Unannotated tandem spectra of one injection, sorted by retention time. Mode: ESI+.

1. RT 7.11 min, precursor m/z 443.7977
104.108 36
112.992 26
184.075 100
228.980 25
240.102 30
254.995 31
291.174 32
299.680 26
359.247 45
363.220 52

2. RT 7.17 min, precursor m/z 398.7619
86.098 8
163.016 12
311.190 10
319.197 11
329.198 12
331.219 15
337.206 100
338.209 17
355.220 14
396.289 14

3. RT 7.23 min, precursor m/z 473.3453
163.013 3
184.073 5
369.214 17
370.213 8
387.220 43
388.226 14
405.232 14
406.234 5
473.347 100

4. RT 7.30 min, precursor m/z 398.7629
125.000 13
163.016 18
184.075 17
311.190 17
319.195 22
329.200 12
331.218 14
337.207 100
338.208 23
355.218 13

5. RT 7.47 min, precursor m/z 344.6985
86.100 11
125.002 13
163.017 18
184.075 27
217.076 19
229.076 46
230.080 9
247.086 100
264.272 10
283.265 18

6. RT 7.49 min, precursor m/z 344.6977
86.098 10
124.999 30
163.016 21
184.073 30
211.064 22
217.075 15
229.075 65
247.087 100
264.272 11
283.264 13

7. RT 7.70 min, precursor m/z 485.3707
184.073 62
198.968 41
216.976 30
264.271 54
265.272 19
362.257 59
362.761 48
371.265 100
371.769 36
380.272 37

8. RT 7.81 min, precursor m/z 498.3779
184.074 24
258.041 20
264.270 44
362.260 68
362.762 22
371.267 100
371.766 51
372.270 15
380.271 40
380.776 22

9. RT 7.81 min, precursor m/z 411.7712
125.001 31
198.969 42
264.268 51
337.206 86
345.211 53
362.259 78
362.767 34
371.267 100
371.766 35
380.274 34

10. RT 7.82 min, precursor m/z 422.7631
163.016 34
184.073 22
337.204 26
343.194 100
344.198 21
361.207 35
363.219 15
371.227 50
372.232 18
389.238 19

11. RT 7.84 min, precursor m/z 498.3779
184.073 19
216.980 18
258.044 20
264.270 46
362.262 71
362.763 34
371.266 100
371.769 39
380.268 46
380.773 19

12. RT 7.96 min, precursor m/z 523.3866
184.075 11
258.042 11
264.269 22
362.261 47
362.763 21
371.267 100
371.768 47
372.271 15
380.273 29
380.772 14

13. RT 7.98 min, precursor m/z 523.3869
184.076 17
216.980 14
264.268 23
362.262 40
362.764 23
371.266 100
371.767 46
372.271 11
380.272 35
380.776 13

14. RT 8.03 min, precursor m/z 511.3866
198.969 10
216.980 12
264.270 28
362.261 41
362.762 24
371.265 100
371.769 39
372.271 16
380.272 36
380.770 14

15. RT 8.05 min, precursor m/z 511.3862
198.969 20
216.978 17
258.043 20
264.271 31
362.263 66
362.764 22
371.266 100
371.768 50
380.273 36
380.771 15

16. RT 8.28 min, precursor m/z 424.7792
86.096 25
125.001 24
163.016 40
184.075 19
343.197 100
344.198 19
361.207 45
367.197 31
371.228 25
389.236 13

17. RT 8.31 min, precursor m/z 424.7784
86.097 30
125.002 26
163.016 40
184.075 21
331.221 13
343.196 100
344.199 23
361.205 58
367.195 39
371.231 28

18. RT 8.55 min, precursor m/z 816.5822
146.983 10
184.074 100
185.078 11
629.476 6
630.479 9
754.469 6
757.518 17
758.519 9
813.543 6
816.586 16

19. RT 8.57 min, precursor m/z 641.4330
184.074 2
447.298 2
639.397 9
641.434 100

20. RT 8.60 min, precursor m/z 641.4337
639.391 10
641.435 100

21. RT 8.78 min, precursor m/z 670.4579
667.414 2
670.458 100

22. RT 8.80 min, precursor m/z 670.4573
184.072 2
621.424 2
667.407 3
670.458 100

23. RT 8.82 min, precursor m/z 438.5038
343.195 3
367.194 10
368.196 4
438.504 100

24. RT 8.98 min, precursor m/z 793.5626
146.983 35
184.074 100
621.485 9
651.535 22
652.539 9
731.500 10
733.511 8
737.474 8
782.572 17
790.572 9

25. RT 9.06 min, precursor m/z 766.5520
86.097 4
146.983 23
184.074 100
185.077 20
186.078 10
621.485 4
627.537 12
707.495 9
756.547 5
763.596 6

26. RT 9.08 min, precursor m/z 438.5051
437.246 2
438.505 100

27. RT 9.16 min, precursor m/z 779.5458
146.983 12
184.074 100
185.078 4
577.520 4
599.503 7
723.495 8

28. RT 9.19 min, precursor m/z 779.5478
146.983 15
184.074 100
185.078 4
577.520 4
599.502 8
723.495 9

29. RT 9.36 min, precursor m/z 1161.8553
146.982 35
184.074 74
721.476 23
723.493 22
754.535 24
780.552 100
781.556 36
782.567 87
783.571 35
804.554 26

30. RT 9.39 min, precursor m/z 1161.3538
146.983 34
184.074 70
721.475 24
754.534 22
756.552 16
780.554 100
781.556 54
782.567 95
783.569 45
804.552 19

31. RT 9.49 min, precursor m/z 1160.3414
146.983 17
184.074 53
597.486 10
721.478 17
723.496 16
758.569 11
780.552 100
781.555 40
782.565 61
783.570 25

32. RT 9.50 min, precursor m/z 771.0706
146.983 36
184.074 100
185.077 8
341.305 23
597.485 8
627.536 83
628.538 43
629.542 10
721.479 9
756.552 9

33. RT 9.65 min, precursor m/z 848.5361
146.984 41
184.073 21
597.488 20
721.481 43
722.483 15
723.491 18
780.551 100
781.556 53
782.563 42
783.572 16

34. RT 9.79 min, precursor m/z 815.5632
146.982 35
184.074 100
185.078 11
627.538 9
755.499 19
756.504 9
806.572 9
812.515 24
813.520 15
815.563 94

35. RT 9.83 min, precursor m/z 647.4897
335.218 8
391.243 6
644.103 8
644.427 11
644.769 8
645.104 4
645.451 4
647.484 100

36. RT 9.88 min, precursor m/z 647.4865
333.202 6
335.218 9
336.212 5
645.473 21
647.484 100

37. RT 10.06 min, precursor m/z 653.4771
317.209 26
337.271 8
373.237 5
649.785 5
650.105 6
653.477 100

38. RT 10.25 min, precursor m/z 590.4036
252.880 6
587.472 5
587.549 100
588.474 6
588.553 50
590.404 85

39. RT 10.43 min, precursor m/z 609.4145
129.989 4
227.201 9
255.233 100
256.237 11
265.961 5
269.245 3
283.265 95
284.267 18
311.297 7
609.410 20

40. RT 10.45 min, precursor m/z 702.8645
129.990 5
158.966 21
184.072 8
226.953 100
265.965 7
294.937 6
362.931 13
430.912 6
699.517 16
700.516 10

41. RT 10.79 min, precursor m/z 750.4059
226.951 7
709.381 100
710.387 52
711.381 53
712.386 16

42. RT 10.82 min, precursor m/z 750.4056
226.961 7
361.278 8
709.382 100
710.385 60
711.378 54
712.383 21

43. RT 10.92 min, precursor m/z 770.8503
90.974 5
158.965 16
184.073 14
226.952 100
227.954 5
228.959 4
265.965 7
294.939 8
362.928 21
430.915 17

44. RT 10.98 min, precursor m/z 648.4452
129.991 5
158.963 10
226.953 30
242.928 5
243.944 6
648.445 100

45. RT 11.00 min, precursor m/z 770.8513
90.977 6
158.965 22
184.073 10
226.953 100
227.957 8
294.940 9
362.923 25
430.912 12
498.899 4

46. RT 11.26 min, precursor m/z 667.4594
90.976 14
158.946 6
158.968 21
226.951 83
664.593 8
667.459 100

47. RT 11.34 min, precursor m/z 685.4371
685.437 100

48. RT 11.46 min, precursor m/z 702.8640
90.976 9
129.990 3
158.965 22
226.953 100
227.957 4
294.941 9
362.929 20
430.916 7

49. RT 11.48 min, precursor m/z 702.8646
90.977 5
158.965 22
226.953 100
227.956 3
294.942 5
362.928 13
430.916 3

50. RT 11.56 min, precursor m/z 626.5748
226.953 19
255.234 31
269.251 22
283.264 100
284.270 17
311.296 19
370.337 33
623.037 21
624.040 12
626.575 73

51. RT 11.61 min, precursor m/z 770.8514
90.977 5
158.965 13
226.952 100
227.956 5
265.964 8
294.938 7
362.929 22
430.913 13

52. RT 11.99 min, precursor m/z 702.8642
90.976 4
158.966 19
226.953 100
227.955 3
294.943 7
362.929 17
430.916 4

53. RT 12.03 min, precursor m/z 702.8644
90.977 5
158.965 28
226.953 100
227.955 4
294.940 3
362.925 14
430.919 5

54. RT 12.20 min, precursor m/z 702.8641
90.977 7
158.965 20
184.073 3
226.952 100
227.957 4
294.941 6
362.927 15
430.916 8

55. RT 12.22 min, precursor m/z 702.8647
90.977 11
158.966 22
184.074 15
226.952 100
227.957 4
288.923 10
294.940 7
339.291 4
362.927 14
430.915 5

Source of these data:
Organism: Mus musculus
Acquired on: impact
Preparation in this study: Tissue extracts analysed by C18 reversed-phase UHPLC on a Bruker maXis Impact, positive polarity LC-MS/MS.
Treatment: Trichomonas colonization
Method: C18 RP-UHPLC positive maXis Impact
Material: cervix
